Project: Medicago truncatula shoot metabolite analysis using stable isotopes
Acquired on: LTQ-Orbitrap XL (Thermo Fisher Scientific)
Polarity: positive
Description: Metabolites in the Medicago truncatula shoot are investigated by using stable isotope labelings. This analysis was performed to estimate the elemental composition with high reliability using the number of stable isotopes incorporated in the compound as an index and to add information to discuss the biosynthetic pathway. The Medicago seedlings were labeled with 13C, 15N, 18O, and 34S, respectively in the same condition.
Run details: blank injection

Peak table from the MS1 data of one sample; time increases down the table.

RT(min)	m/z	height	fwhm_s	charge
49.96	482.406	1.0e4	18	-
49.96	789.548	1.0e4	12	-
49.99	799.672	2.3e4	249	-
49.99	846.580	1.9e4	22	-
49.99	497.273	1.5e4	32	-
49.99	409.220	1.4e4	32	-
49.99	587.269	1.3e4	16	-
49.99	525.232	9.5e3	22	-
50.03	769.559	1.3e4	37	-
50.03	409.184	1.1e4	20	-
50.03	690.581	1.0e4	10	-
50.06	577.496	1.6e4	36	-
50.06	669.174	1.5e4	14	-
50.06	638.609	1.3e4	16	-
50.06	569.258	1.2e4	27	-
50.06	606.350	1.1e4	22	-
50.06	582.378	1.0e4	24	-
50.10	451.151	3.6e4	10	-
50.10	473.133	2.4e4	12	-
50.10	200.313	1.7e4	12	-
50.10	541.299	1.3e4	53	-
50.10	773.554	1.2e4	16	-
50.16	803.685	2.8e4	362	-
50.16	798.566	1.7e4	14	-
50.16	559.273	1.5e4	16	-
50.16	440.268	1.2e4	18	-
50.16	590.501	1.2e4	14	-
50.20	667.178	3.5e4	26	1
50.20	707.170	2.7e4	26	1
50.20	605.425	1.6e4	8	-
50.20	107.967	1.5e4	134	-
50.20	550.469	1.5e4	25	-
50.20	739.453	1.3e4	24	-
50.20	731.462	1.1e4	20	-
50.20	663.321	1.1e4	30	-
50.23	336.202	2.7e4	810	-
50.23	1095.860	2.4e4	137	-
50.23	713.476	2.3e4	106	-
50.23	431.244	2.0e4	138	-
50.23	200.316	1.9e4	45	-
50.23	584.329	1.7e4	163	-
50.23	525.268	1.7e4	49	-
50.23	683.464	1.5e4	25	-
50.23	666.436	1.5e4	55	-
50.23	643.331	1.5e4	14	-
50.23	425.179	1.5e4	12	-
50.23	490.302	1.3e4	51	-
50.23	188.650	1.0e4	41	-
50.23	543.279	9.8e3	22	-
50.26	125.090	1.6e4	119	-
50.26	1074.289	1.2e4	16	-
50.26	472.276	1.2e4	16	-
50.26	707.487	1.2e4	12	-
50.26	589.351	1.2e4	22	-
50.26	247.167	1.1e4	18	-
50.26	695.524	1.1e4	12	-
50.26	455.190	1.1e4	16	-
50.30	712.473	2.5e4	57	-
50.30	810.647	1.4e4	61	-
50.30	508.313	1.3e4	41	-
50.33	687.358	1.1e4	47	-
50.37	682.461	2.7e4	47	-
50.37	561.398	2.2e4	12	-
50.37	1469.060	1.6e4	184	-
50.37	687.416	1.3e4	33	-
50.37	506.442	1.3e4	18	-
50.37	398.239	1.3e4	23	-
50.37	805.630	1.3e4	51	-
50.37	788.606	1.1e4	20	-
50.40	806.695	2.0e4	432	-
50.40	334.187	1.5e4	137	-
50.40	438.380	9.9e3	37	-
50.44	800.675	3.0e4	425	-
50.44	778.673	2.0e4	502	-
50.44	771.649	1.5e4	65	-
50.44	390.213	1.2e4	87	-
50.47	517.372	3.3e4	12	-
50.47	1431.044	1.2e4	33	-
50.47	598.344	1.0e4	17	-
50.47	929.227	1.0e4	14	-
50.50	482.369	3.8e4	14	-
50.50	960.460	3.2e4	14	1
50.50	666.641	2.2e4	259	-
50.50	798.668	1.9e4	335	-
50.50	599.488	1.6e4	17	-
50.50	778.611	1.5e4	43	-
50.50	378.249	1.3e4	23	-
50.50	601.519	1.3e4	23	-
50.50	462.416	1.2e4	15	-
50.50	782.538	1.1e4	25	-
50.50	578.318	1.1e4	12	-
50.54	801.678	2.8e4	394	-
50.54	396.223	2.6e4	194	-
50.54	508.276	2.1e4	239	-
50.54	1470.064	1.9e4	77	-
50.54	1009.768	1.7e4	110	-
50.54	672.527	1.7e4	31	-
50.54	788.620	1.6e4	27	-
50.54	758.609	1.5e4	73	-
50.54	828.694	1.5e4	23	-
